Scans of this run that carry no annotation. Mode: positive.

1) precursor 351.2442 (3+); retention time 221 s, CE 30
{"mz": [123.1173, 143.0944, 184.1339, 193.1391, 193.6405, 202.1080, 234.1783, 284.1872, 284.6839, 285.1855, 302.1973, 334.7286, 485.2867, 585.3771],
 "rel": [88, 23, 16, 73, 17, 100, 23, 27, 24, 20, 45, 36, 20, 22]}

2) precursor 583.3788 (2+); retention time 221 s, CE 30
{"mz": [123.1172, 176.0948, 202.1085, 207.9189, 216.1236, 284.1877, 315.4775, 375.7662, 476.8131, 485.2878, 505.7977, 681.9208, 858.5316, 1020.6482],
 "rel": [48, 21, 33, 21, 100, 22, 18, 22, 19, 20, 21, 20, 19, 20]}

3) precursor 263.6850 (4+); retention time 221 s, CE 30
{"mz": [114.5654, 123.1172, 143.0946, 145.0501, 164.6098, 184.1337, 193.1391, 193.6407, 202.1081, 245.1506, 284.1867, 302.1974, 324.2180, 345.2397],
 "rel": [11, 100, 40, 19, 11, 11, 90, 17, 84, 13, 14, 48, 12, 21]}

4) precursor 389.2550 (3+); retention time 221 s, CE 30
{"mz": [123.1166, 175.8075, 193.1390, 202.1086, 216.1235, 284.6854, 483.4980, 951.2354],
 "rel": [93, 38, 64, 92, 100, 46, 42, 37]}

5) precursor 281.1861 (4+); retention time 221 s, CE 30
{"mz": [123.1169, 143.0947, 145.0499, 146.6258, 171.1264, 171.6277, 202.1077, 216.1248, 258.1704],
 "rel": [87, 38, 23, 21, 54, 32, 100, 42, 46]}

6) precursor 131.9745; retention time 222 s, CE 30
{"mz": [86.0967, 87.1001, 88.0048, 89.9402, 97.0099, 107.9510, 113.9638],
 "rel": [100, 5, 7, 4, 4, 3, 3]}

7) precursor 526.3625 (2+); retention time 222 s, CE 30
{"mz": [123.1172, 184.1702, 202.1082, 284.1869, 334.7289, 375.7679, 376.2694, 385.2711, 476.3175, 485.2868, 526.3628, 585.3771, 868.5556, 869.5618],
 "rel": [100, 68, 81, 53, 73, 87, 49, 49, 45, 56, 67, 61, 96, 45]}

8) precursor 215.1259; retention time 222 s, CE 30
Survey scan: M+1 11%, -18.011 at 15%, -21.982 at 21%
{"mz": [53.6821, 65.2751, 120.2422, 128.4468, 180.6279, 180.7333, 215.1257],
 "rel": [12, 9, 10, 10, 12, 11, 100]}

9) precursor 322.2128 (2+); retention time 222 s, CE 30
{"mz": [78.9009, 81.0701, 88.6601, 102.0911, 123.1173, 146.1183, 165.1067, 202.1089, 216.1231, 288.1784, 346.2246, 367.5701, 598.8181],
 "rel": [28, 40, 28, 48, 100, 79, 39, 42, 100, 32, 40, 35, 30]}

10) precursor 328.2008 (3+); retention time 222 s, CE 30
{"mz": [123.1172, 143.0947, 145.0493, 202.1086, 216.1224, 227.1415, 242.2244, 245.1500, 324.2203, 812.3254, 922.1252, 943.1548, 963.9269],
 "rel": [62, 58, 16, 100, 22, 18, 13, 18, 15, 16, 15, 17, 15]}

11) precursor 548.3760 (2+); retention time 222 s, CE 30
{"mz": [123.1174, 128.5581, 146.1175, 178.6709, 184.1707, 248.3047, 339.6423, 356.6126, 374.8299, 383.0811, 397.7781, 802.1302, 1023.2409],
 "rel": [100, 45, 52, 54, 79, 58, 47, 56, 59, 47, 54, 54, 55]}

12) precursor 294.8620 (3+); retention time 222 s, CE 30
{"mz": [96.7235, 102.0919, 123.1176, 134.3271, 143.0944, 145.0505, 193.1384, 202.1094, 216.1247, 302.1984],
 "rel": [20, 46, 97, 26, 100, 36, 32, 80, 35, 32]}

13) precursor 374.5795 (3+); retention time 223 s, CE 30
{"mz": [123.1176, 171.1262, 202.1093, 216.1242, 234.4509, 258.1734, 450.9174, 753.5359, 1084.2605],
 "rel": [51, 86, 100, 58, 33, 44, 33, 32, 32]}

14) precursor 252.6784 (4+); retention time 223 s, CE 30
{"mz": [123.1173, 127.4043, 171.1263, 176.3347, 193.1399, 202.1087, 229.4449, 528.0687, 614.5659],
 "rel": [99, 23, 43, 25, 34, 100, 28, 24, 27]}

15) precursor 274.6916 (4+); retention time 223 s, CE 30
{"mz": [117.1451, 123.1175, 143.0945, 167.7704, 188.9590, 193.1392, 202.1090, 302.2000, 429.0333],
 "rel": [16, 100, 44, 18, 18, 34, 60, 22, 17]}

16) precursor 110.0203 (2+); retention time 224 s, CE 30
{"mz": [77.9989, 86.0066, 87.0042, 87.5055, 88.0044, 89.5069, 98.5123, 99.0135, 99.5124, 110.0203, 113.9639, 118.5279, 131.9746, 154.9906],
 "rel": [49, 4, 100, 6, 9, 43, 42, 3, 8, 25, 27, 5, 17, 7]}

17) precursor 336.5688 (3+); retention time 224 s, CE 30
{"mz": [123.1174, 171.1264, 191.3881, 202.1090, 227.4525, 245.3281],
 "rel": [96, 100, 41, 78, 36, 39]}

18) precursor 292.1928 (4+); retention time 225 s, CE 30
{"mz": [123.1173, 143.0947, 145.0506, 159.0656, 184.1334, 193.1395, 202.1082, 216.1237, 245.1505, 250.1556, 284.1885, 302.1971, 345.2378, 416.2309],
 "rel": [84, 66, 23, 11, 18, 46, 100, 49, 16, 10, 13, 32, 12, 13]}

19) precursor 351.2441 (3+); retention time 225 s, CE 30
{"mz": [123.1172, 143.0945, 193.1390, 202.1080, 216.1237, 234.1784, 284.1863, 284.6849, 285.1853, 302.1970, 324.2180, 334.7290, 485.2857, 585.3755],
 "rel": [85, 41, 61, 100, 19, 16, 23, 15, 14, 33, 14, 28, 20, 21]}

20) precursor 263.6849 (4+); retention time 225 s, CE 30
{"mz": [114.5653, 123.1172, 143.0943, 145.0497, 184.1333, 193.1389, 193.6408, 202.1080, 234.1782, 245.1505, 284.1854, 302.1968, 324.2178, 345.2390],
 "rel": [13, 100, 45, 20, 11, 91, 18, 94, 11, 12, 13, 51, 12, 19]}

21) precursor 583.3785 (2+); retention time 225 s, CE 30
{"mz": [123.1171, 166.1596, 184.1708, 202.1086, 216.1240, 284.1871, 285.1826, 325.7236, 334.7297, 375.7686, 476.3188, 485.2908, 567.3642, 585.3749],
 "rel": [39, 14, 21, 33, 100, 25, 20, 24, 18, 13, 16, 20, 13, 12]}

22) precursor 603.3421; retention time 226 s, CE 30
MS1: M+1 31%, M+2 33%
{"mz": [74.9957, 139.0474, 202.1082, 485.2860, 567.3675, 568.3630],
 "rel": [18, 18, 19, 60, 100, 22]}

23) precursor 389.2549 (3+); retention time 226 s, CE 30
{"mz": [123.1173, 137.2386, 143.0941, 159.0661, 161.4961, 168.9345, 184.1344, 193.1399, 202.1081, 216.1240, 250.1562, 284.1872, 284.6851, 285.1867],
 "rel": [82, 16, 19, 16, 19, 17, 41, 43, 100, 47, 23, 22, 40, 31]}

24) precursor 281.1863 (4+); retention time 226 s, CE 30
{"mz": [123.1174, 142.1091, 143.0952, 159.0661, 171.1265, 202.1087, 216.1242, 258.1716, 812.1832],
 "rel": [100, 30, 45, 31, 68, 90, 31, 44, 27]}

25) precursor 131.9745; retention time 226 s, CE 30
{"mz": [86.0966, 87.1001, 88.0045, 89.0024, 89.9402, 97.0097, 107.9507, 125.9613],
 "rel": [100, 3, 9, 5, 4, 4, 3, 3]}

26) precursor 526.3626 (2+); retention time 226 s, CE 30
{"mz": [123.1171, 184.1702, 202.1079, 284.1860, 334.7290, 375.7683, 376.2691, 385.2723, 476.3177, 485.2849, 526.3645, 585.3768, 868.5549, 869.5590],
 "rel": [88, 73, 88, 58, 75, 95, 48, 50, 46, 54, 64, 74, 100, 47]}

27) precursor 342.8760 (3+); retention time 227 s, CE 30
{"mz": [123.1172, 143.0949, 152.9025, 170.2840, 184.1327, 202.1081, 216.1240, 501.5459],
 "rel": [100, 79, 58, 54, 62, 95, 100, 65]}

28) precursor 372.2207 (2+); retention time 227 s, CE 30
{"mz": [86.0270, 94.4471, 98.1575, 104.4613, 123.1173, 143.0953, 176.0935, 184.1343, 194.8817, 202.1093, 216.1241, 246.1346, 252.9802, 265.1598],
 "rel": [28, 28, 26, 27, 48, 100, 27, 30, 26, 57, 90, 55, 28, 28]}

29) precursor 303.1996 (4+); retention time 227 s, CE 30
{"mz": [175.0840, 202.1082, 791.2004, 857.8746],
 "rel": [70, 100, 82, 70]}

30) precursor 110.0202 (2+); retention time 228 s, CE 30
{"mz": [77.9989, 87.0042, 87.5054, 88.0044, 89.5069, 98.0145, 98.5122, 99.0135, 99.5124, 110.0203, 113.9639, 118.5279, 131.9745, 154.9906],
 "rel": [49, 100, 6, 10, 46, 4, 44, 4, 9, 27, 27, 4, 17, 7]}

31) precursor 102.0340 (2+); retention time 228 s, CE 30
{"mz": [56.9650, 58.5048, 59.0607, 67.5101, 70.0127, 76.5154, 79.0181, 79.5199, 81.5207, 88.0234, 90.5260, 99.5311],
 "rel": [22, 9, 4, 13, 30, 5, 100, 3, 5, 22, 17, 3]}

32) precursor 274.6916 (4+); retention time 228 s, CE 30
{"mz": [123.1176, 129.6277, 202.1068, 215.2232, 278.9338],
 "rel": [100, 32, 43, 30, 31]}

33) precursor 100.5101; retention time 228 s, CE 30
{"mz": [56.9649, 59.0605, 79.0179, 88.0236],
 "rel": [33, 100, 93, 32]}

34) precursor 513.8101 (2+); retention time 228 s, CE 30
{"mz": [119.0323, 120.2267, 123.1180, 135.6085, 213.6797, 216.1234, 473.5188, 478.7854, 536.7684, 629.3360],
 "rel": [33, 34, 100, 35, 41, 69, 34, 36, 34, 49]}

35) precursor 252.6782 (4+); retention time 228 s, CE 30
{"mz": [123.1175, 135.1651, 139.4258, 140.1444, 143.0948, 171.1267, 193.0862, 193.1385, 202.1084, 258.1712, 553.6769, 718.9847, 886.7260],
 "rel": [100, 32, 28, 47, 38, 39, 38, 36, 94, 36, 32, 33, 30]}

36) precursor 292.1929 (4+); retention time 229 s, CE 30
{"mz": [123.1172, 143.0946, 143.5963, 145.0500, 159.0659, 184.1342, 193.1391, 202.1082, 216.1239, 227.1402, 245.1503, 250.1550, 284.1859, 302.1975],
 "rel": [93, 79, 12, 21, 11, 18, 37, 100, 38, 13, 17, 16, 14, 27]}

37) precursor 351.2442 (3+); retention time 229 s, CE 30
{"mz": [123.1174, 143.0945, 184.1340, 193.1393, 202.1082, 234.1787, 241.4397, 284.1851, 284.6836, 302.1998, 324.2144, 334.7295, 335.2303, 485.2936],
 "rel": [83, 27, 19, 63, 100, 18, 17, 18, 20, 22, 16, 43, 22, 22]}

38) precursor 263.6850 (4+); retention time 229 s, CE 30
{"mz": [123.1172, 143.0945, 145.0499, 162.0769, 193.1392, 193.6411, 202.1082, 203.1109, 234.1788, 245.1511, 284.1874, 302.1972, 324.2178, 345.2395],
 "rel": [100, 54, 20, 11, 84, 16, 92, 11, 10, 13, 16, 53, 11, 24]}

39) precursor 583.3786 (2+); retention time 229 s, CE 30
{"mz": [123.1176, 202.1088, 216.1242, 284.1857, 285.1829, 325.7241, 334.7314, 375.7672, 473.1305, 476.3195, 485.2887, 544.2076, 700.4069],
 "rel": [66, 30, 100, 21, 25, 26, 38, 25, 16, 20, 25, 15, 20]}

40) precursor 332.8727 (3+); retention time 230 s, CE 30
{"mz": [114.5654, 123.1172, 143.0946, 145.0501, 159.0657, 184.1341, 202.1080, 203.1118, 216.1237, 217.1279, 245.1516, 250.1544, 250.6547, 416.2296],
 "rel": [16, 66, 67, 15, 28, 10, 67, 12, 100, 11, 13, 19, 10, 27]}

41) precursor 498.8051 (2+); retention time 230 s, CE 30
{"mz": [123.1174, 159.0663, 184.1341, 202.1079, 216.1237, 217.1271, 284.1877, 284.6846, 285.1853, 298.2018, 391.7446, 392.2473, 485.2879, 699.4071],
 "rel": [34, 12, 7, 34, 100, 17, 9, 25, 18, 9, 11, 13, 18, 14]}

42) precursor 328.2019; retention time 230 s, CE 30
{"mz": [58.0654, 81.0701, 83.9649, 123.1173, 143.0944, 145.0499, 202.1076, 216.1235, 231.1933],
 "rel": [65, 47, 30, 99, 41, 43, 100, 52, 31]}

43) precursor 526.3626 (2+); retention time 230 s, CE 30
{"mz": [123.1172, 184.1701, 202.1081, 284.1868, 334.7289, 375.7679, 376.2704, 385.2701, 476.3185, 485.2880, 526.3625, 585.3756, 868.5558, 869.5598],
 "rel": [85, 65, 83, 48, 76, 100, 39, 51, 47, 64, 58, 58, 89, 44]}

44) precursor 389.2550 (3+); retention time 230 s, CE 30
{"mz": [123.1172, 136.4975, 171.5227, 202.1084, 216.1240, 258.7566, 284.6834, 960.7302],
 "rel": [64, 23, 25, 100, 61, 24, 26, 29]}

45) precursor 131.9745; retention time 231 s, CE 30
{"mz": [42.0340, 72.9373, 86.0966, 87.1001, 88.0045, 89.0021, 107.9506],
 "rel": [4, 4, 100, 4, 8, 4, 4]}

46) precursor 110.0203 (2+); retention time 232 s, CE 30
{"mz": [77.9989, 86.0066, 87.0042, 87.5055, 88.0044, 89.5069, 98.5123, 99.0136, 99.5124, 110.0203, 113.9639, 118.5279, 131.9746, 154.9906],
 "rel": [47, 3, 100, 6, 9, 43, 45, 4, 8, 26, 26, 4, 16, 7]}

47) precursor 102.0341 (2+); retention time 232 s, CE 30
{"mz": [56.9650, 58.5047, 59.0605, 67.5102, 70.0128, 76.5156, 79.0181, 79.5198, 81.5207, 88.0234, 90.5261, 99.5313],
 "rel": [21, 7, 4, 14, 36, 4, 100, 4, 5, 27, 16, 4]}

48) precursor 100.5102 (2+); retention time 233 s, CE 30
{"mz": [49.8527, 55.0546, 56.9651, 58.5049, 59.0607, 67.5101, 70.0128, 79.0180, 81.2957, 88.0230, 95.3726, 125.1370, 139.1281],
 "rel": [12, 18, 21, 14, 100, 15, 29, 82, 14, 13, 13, 11, 12]}

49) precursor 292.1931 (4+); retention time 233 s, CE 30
{"mz": [123.1172, 143.0945, 145.0499, 184.1337, 193.1390, 202.1082, 216.1242, 243.1478, 245.1512, 250.1544, 284.1865, 302.1970, 324.2188, 345.2388],
 "rel": [100, 74, 24, 22, 42, 93, 34, 15, 24, 19, 12, 29, 12, 13]}

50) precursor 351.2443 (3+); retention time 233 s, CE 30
{"mz": [123.1176, 167.9135, 187.6191, 193.1387, 202.1083, 207.7796, 234.1787, 284.6843, 302.1982],
 "rel": [87, 26, 28, 38, 100, 25, 28, 36, 52]}

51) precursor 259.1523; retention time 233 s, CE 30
{"mz": [58.0654, 80.9735, 81.0704, 123.1171, 143.0936, 202.1073, 259.1522],
 "rel": [9, 7, 10, 14, 8, 12, 100]}

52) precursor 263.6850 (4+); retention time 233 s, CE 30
{"mz": [114.5658, 123.1173, 124.1209, 143.0947, 145.0500, 162.0767, 164.6102, 193.1392, 193.6405, 202.1081, 245.1505, 284.1876, 302.1978, 345.2392],
 "rel": [15, 100, 10, 42, 21, 10, 10, 85, 12, 84, 12, 14, 48, 23]}

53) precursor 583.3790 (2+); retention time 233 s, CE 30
{"mz": [123.1175, 134.4290, 155.9762, 184.1718, 202.1083, 216.1240, 285.1822, 322.3083, 325.7255, 375.7683, 476.3187, 485.2898],
 "rel": [76, 22, 23, 28, 40, 100, 30, 25, 26, 41, 42, 37]}

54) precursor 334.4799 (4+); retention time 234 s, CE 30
{"mz": [143.0944, 193.1403, 202.1082, 227.8920, 324.4176, 485.2878, 855.9710, 913.2758, 1331.6487],
 "rel": [94, 41, 100, 35, 29, 41, 36, 33, 37]}

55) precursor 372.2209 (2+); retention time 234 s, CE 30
{"mz": [81.0705, 81.9337, 101.0597, 102.0914, 113.8961, 120.8042, 123.1176, 129.0549, 147.0180, 159.0664, 216.1239, 246.3736, 346.1516, 447.2507],
 "rel": [13, 13, 15, 100, 13, 13, 53, 14, 13, 14, 41, 14, 39, 15]}

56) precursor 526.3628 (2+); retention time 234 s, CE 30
{"mz": [123.1173, 184.1701, 202.1084, 284.1876, 334.7284, 375.7679, 376.2701, 385.2711, 476.3193, 485.2862, 567.3654, 585.3771, 868.5531, 869.5549],
 "rel": [83, 69, 84, 47, 86, 93, 43, 56, 56, 68, 42, 66, 100, 55]}

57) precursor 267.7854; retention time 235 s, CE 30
{"mz": [143.0952, 172.5184, 193.1381, 202.1089],
 "rel": [48, 38, 95, 100]}

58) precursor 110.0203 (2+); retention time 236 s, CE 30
{"mz": [77.9990, 86.0067, 87.0042, 87.5055, 88.0044, 89.5070, 98.5123, 99.0137, 99.5125, 110.0204, 113.9640, 118.5279, 131.9746, 154.9908],
 "rel": [50, 4, 100, 5, 9, 49, 47, 4, 9, 31, 28, 4, 17, 8]}

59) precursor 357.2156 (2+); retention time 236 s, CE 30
{"mz": [81.0703, 99.0445, 115.0395, 123.1171, 143.0946, 159.0658, 176.0927, 184.1343, 202.1084, 216.1238, 217.1280, 250.1549, 250.6570, 416.2310],
 "rel": [9, 10, 12, 31, 31, 20, 10, 10, 36, 100, 12, 25, 8, 17]}

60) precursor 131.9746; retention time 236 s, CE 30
{"mz": [42.0340, 44.0495, 85.0481, 86.0967, 88.0045, 89.0023, 89.9401, 97.0101],
 "rel": [4, 3, 3, 100, 14, 4, 3, 4]}

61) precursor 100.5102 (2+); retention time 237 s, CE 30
{"mz": [54.8633, 55.0545, 56.2234, 56.9650, 59.0606, 60.0449, 62.9508, 70.0129, 78.4367, 79.0179, 88.0237, 90.5260, 157.2534, 198.7840],
 "rel": [9, 14, 10, 22, 100, 15, 11, 25, 12, 72, 27, 12, 12, 10]}

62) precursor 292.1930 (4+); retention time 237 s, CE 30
{"mz": [123.1173, 143.0947, 145.0512, 193.1388, 200.1217, 202.1083, 204.1913, 210.8930, 216.1240, 228.5503, 476.3593, 964.2547, 1113.5638],
 "rel": [54, 72, 27, 37, 30, 100, 28, 24, 51, 28, 25, 24, 25]}

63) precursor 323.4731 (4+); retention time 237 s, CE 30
{"mz": [143.0952, 171.1262, 202.1088, 284.6822, 311.8578, 615.5411, 1043.4430, 1198.4705],
 "rel": [49, 24, 100, 23, 23, 24, 26, 23]}

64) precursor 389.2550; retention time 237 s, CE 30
{"mz": [102.0916, 123.1175, 143.0935, 188.2037, 193.1364, 202.1072, 285.1833],
 "rel": [99, 100, 39, 42, 40, 81, 39]}

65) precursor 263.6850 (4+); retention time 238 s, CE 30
{"mz": [123.1168, 126.6992, 143.0952, 143.2630, 193.1395, 202.1087, 213.1412, 302.1992, 428.1153],
 "rel": [100, 24, 60, 20, 91, 89, 21, 57, 19]}

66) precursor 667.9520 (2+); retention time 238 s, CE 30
{"mz": [202.1093, 320.8399, 375.7674, 476.3232, 485.2832, 650.4346],
 "rel": [100, 57, 69, 71, 64, 58]}

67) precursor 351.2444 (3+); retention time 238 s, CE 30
{"mz": [123.1177, 132.1464, 141.5485, 157.4593, 193.1392, 202.1088, 302.1965, 334.7300, 458.9125, 506.9708, 722.5162],
 "rel": [85, 29, 25, 29, 67, 100, 53, 37, 29, 30, 30]}

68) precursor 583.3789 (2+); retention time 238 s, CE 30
{"mz": [124.6310, 206.2164, 216.1247, 293.7072, 333.1398, 388.0969, 585.7908, 602.3303],
 "rel": [33, 36, 100, 33, 39, 43, 43, 42]}

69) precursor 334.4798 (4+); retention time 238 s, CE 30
{"mz": [143.0945, 148.9556, 149.2390, 193.1387, 202.1083, 221.8810, 246.0080, 284.1854, 285.1843, 302.1976, 324.2158, 467.8573, 871.1073, 1122.1532],
 "rel": [41, 28, 25, 65, 100, 22, 26, 32, 31, 35, 25, 24, 28, 30]}

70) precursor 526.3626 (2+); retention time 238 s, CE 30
{"mz": [123.1173, 138.1030, 184.1703, 202.1076, 284.1858, 334.7292, 375.7680, 376.2700, 385.2720, 485.2873, 526.3697, 567.3667, 585.3773, 868.5542],
 "rel": [34, 100, 22, 26, 20, 29, 42, 18, 19, 17, 16, 16, 23, 35]}

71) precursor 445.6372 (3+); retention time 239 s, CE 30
{"mz": [202.1080, 203.5871, 218.8114, 284.1875, 284.6837, 423.4279, 485.2903, 585.3752, 603.9128, 696.5895],
 "rel": [100, 33, 36, 40, 46, 34, 57, 37, 35, 37]}

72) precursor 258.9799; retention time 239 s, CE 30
{"mz": [58.0654, 81.0698, 84.0810, 102.0914, 123.1172, 202.1082, 212.8844],
 "rel": [86, 45, 41, 34, 100, 51, 30]}

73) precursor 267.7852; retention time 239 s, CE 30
{"mz": [143.0950, 193.1393, 202.1085, 219.0805, 221.1656, 251.1083],
 "rel": [61, 93, 100, 61, 37, 78]}

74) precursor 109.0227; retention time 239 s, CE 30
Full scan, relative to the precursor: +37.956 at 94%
{"mz": [42.0340, 77.9990, 86.0067, 87.0043, 96.0097],
 "rel": [16, 35, 9, 100, 5]}

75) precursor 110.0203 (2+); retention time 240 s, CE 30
{"mz": [77.9990, 86.0067, 87.0042, 87.5055, 88.0044, 89.5069, 98.5123, 99.0137, 99.5125, 110.0203, 113.9640, 118.5279, 131.9746, 154.9907],
 "rel": [46, 4, 100, 6, 8, 42, 44, 4, 7, 26, 26, 3, 15, 7]}

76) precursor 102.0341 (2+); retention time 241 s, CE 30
{"mz": [56.9650, 58.5047, 59.0606, 67.5102, 70.0128, 76.5154, 79.0181, 79.5200, 81.5208, 88.0234, 90.5261, 99.0337, 99.5314, 102.0342],
 "rel": [24, 6, 6, 13, 27, 4, 100, 4, 17, 22, 50, 4, 8, 26]}

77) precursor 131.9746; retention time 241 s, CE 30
{"mz": [44.0498, 86.0967, 87.0998, 88.0045, 89.0024, 111.0211],
 "rel": [3, 100, 3, 10, 6, 4]}

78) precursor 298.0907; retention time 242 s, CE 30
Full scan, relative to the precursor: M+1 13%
{"mz": [50.1634, 50.6640, 54.3205, 60.7169, 109.6493, 197.7746, 298.0913],
 "rel": [20, 19, 19, 18, 18, 23, 100]}

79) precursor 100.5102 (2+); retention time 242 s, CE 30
{"mz": [56.9651, 59.0606, 60.0446, 70.0131, 79.0182, 89.2804, 90.5264, 114.1084, 115.5973, 145.2376, 157.2542, 179.7741],
 "rel": [13, 100, 13, 19, 53, 9, 13, 10, 10, 10, 9, 9]}

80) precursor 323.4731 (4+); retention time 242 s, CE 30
{"mz": [143.0951, 171.1260, 173.8065, 184.1346, 202.1093, 202.1295, 259.6586, 284.6844, 485.2876, 959.4368, 961.7483],
 "rel": [30, 34, 19, 32, 100, 23, 20, 33, 25, 23, 20]}

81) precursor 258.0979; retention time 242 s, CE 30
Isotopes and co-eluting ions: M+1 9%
{"mz": [123.1170, 143.0950, 154.0144, 171.1268, 202.1099, 211.8098, 236.0184],
 "rel": [76, 63, 100, 79, 76, 42, 41]}

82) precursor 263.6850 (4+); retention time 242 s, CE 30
{"mz": [123.1174, 143.0946, 193.1392, 202.1085, 302.1989, 473.9661, 593.0143],
 "rel": [100, 47, 75, 80, 48, 26, 28]}

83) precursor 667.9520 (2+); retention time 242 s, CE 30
{"mz": [184.1695, 202.1078, 385.2714, 387.9802, 476.3202, 485.0006, 517.3517, 750.5291, 868.5613, 869.5726, 1151.7213],
 "rel": [100, 64, 55, 40, 58, 45, 73, 66, 81, 78, 97]}

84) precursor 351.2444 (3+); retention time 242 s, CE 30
{"mz": [123.1172, 143.4041, 193.6403, 202.1078, 272.9914, 283.8658, 353.6563],
 "rel": [93, 34, 37, 100, 39, 39, 40]}

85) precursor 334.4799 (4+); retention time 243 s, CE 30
{"mz": [143.0945, 145.0503, 184.1344, 193.1391, 202.1082, 245.1506, 284.1855, 284.6840, 285.1828, 302.1970, 324.2202, 345.2407, 485.2871, 585.3718],
 "rel": [45, 14, 16, 57, 100, 13, 19, 23, 17, 31, 12, 14, 17, 10]}

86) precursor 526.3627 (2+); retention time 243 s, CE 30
{"mz": [123.1171, 154.9499, 167.5048, 184.1713, 202.1087, 334.7286, 335.2335, 375.7681, 394.6989, 424.2848, 526.3646, 670.1669, 754.3026, 869.5547],
 "rel": [64, 48, 46, 82, 100, 57, 58, 91, 47, 55, 67, 48, 52, 67]}

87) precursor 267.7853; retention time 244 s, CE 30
{"mz": [143.0950, 178.3561, 193.1400, 202.1090],
 "rel": [44, 20, 73, 100]}

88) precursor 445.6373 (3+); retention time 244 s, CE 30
{"mz": [202.1079, 234.1768, 284.1883, 284.6816, 285.1851, 306.2565, 334.7287, 335.2296, 405.1635, 585.3817, 997.5868, 1237.3390],
 "rel": [100, 35, 47, 32, 31, 35, 43, 38, 29, 39, 36, 42]}

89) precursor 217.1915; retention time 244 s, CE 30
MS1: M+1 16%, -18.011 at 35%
{"mz": [48.8193, 55.6129, 60.4370, 84.3655, 119.3120],
 "rel": [93, 87, 100, 95, 90]}

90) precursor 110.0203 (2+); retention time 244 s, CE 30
{"mz": [67.0545, 77.9989, 86.0066, 87.0042, 87.5055, 88.0044, 89.5069, 98.5123, 99.5124, 110.0203, 113.9639, 131.9746, 154.9906],
 "rel": [5, 43, 4, 100, 5, 8, 35, 41, 7, 18, 25, 15, 5]}

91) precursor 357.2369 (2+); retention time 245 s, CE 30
{"mz": [89.0602, 100.1899, 102.3997, 107.5306, 133.0881, 143.0946, 152.3526, 167.0861, 179.0623, 207.7079, 230.6846],
 "rel": [100, 46, 47, 56, 47, 60, 47, 47, 41, 43, 63]}

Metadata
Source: Chryseobacterium timonianum
Instrument: Thermo Orbitrap Exploris 120
Sample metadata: strain: isolate C5; method: positive ion mode; group: psychrophile; material: sterilized milk culture; treatment: psychrophilic isolate inoculated, 6.5 C for 10 days; chromatography: Reversed phase; ACQUITY UPLC HSS T3 (150 x 2.1mm,1.8um)
Study: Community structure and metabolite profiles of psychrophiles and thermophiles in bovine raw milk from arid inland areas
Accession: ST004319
